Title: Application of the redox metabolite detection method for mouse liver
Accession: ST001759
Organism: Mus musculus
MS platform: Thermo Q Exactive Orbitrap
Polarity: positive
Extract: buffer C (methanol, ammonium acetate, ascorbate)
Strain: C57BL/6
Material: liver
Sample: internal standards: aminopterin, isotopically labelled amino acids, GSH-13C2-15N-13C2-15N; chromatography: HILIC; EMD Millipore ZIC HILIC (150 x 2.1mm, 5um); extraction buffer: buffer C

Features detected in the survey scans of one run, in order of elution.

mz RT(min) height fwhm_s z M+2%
146.165 1.40 3.4e4 39 - -
305.171 1.42 2.9e4 26 - -
708.487 1.45 4.4e4 84 - -
337.296 1.45 4.0e4 90 - -
432.238 1.45 3.4e4 65 - -
201.087 1.45 3.2e4 47 - -
189.149 1.45 2.4e4 23 - -
241.154 1.47 3.5e4 35 - -
384.310 1.47 3.0e4 12 - -
294.264 1.47 2.9e4 20 - -
741.678 1.47 2.7e4 27 - -
198.112 1.47 2.6e4 32 - -
600.467 1.47 2.4e4 23 - -
230.175 1.47 2.4e4 11 - -
364.136 1.50 4.1e4 68 - -
461.272 1.50 2.9e4 24 - -
252.159 1.50 2.7e4 21 - -
445.332 1.50 2.5e4 9 - -
358.980 1.50 2.4e4 36 - -
339.264 1.52 9.6e4 83 - -
172.141 1.52 2.5e4 21 - -
339.311 1.55 7.3e4 44 - -
629.553 1.55 3.7e4 83 - -
411.179 1.55 3.2e4 86 - -
289.273 1.55 3.1e4 42 - -
658.509 1.55 2.6e4 12 - -
432.387 1.55 2.5e4 23 - -
783.724 1.55 2.4e4 17 - -
422.338 1.57 3.1e4 77 - -
205.137 1.57 3.1e4 45 - -
616.478 1.60 5.3e4 89 - -
159.157 1.60 4.0e4 87 - -
244.190 1.60 3.8e4 86 - -
183.102 1.60 3.4e4 30 - -
891.818 1.60 3.0e4 39 - -
123.080 1.60 2.4e4 23 - -
927.817 1.60 2.4e4 12 - -
238.200 1.62 4.3e4 53 - -
934.873 1.62 4.0e4 65 - -
708.512 1.62 2.4e4 14 - -
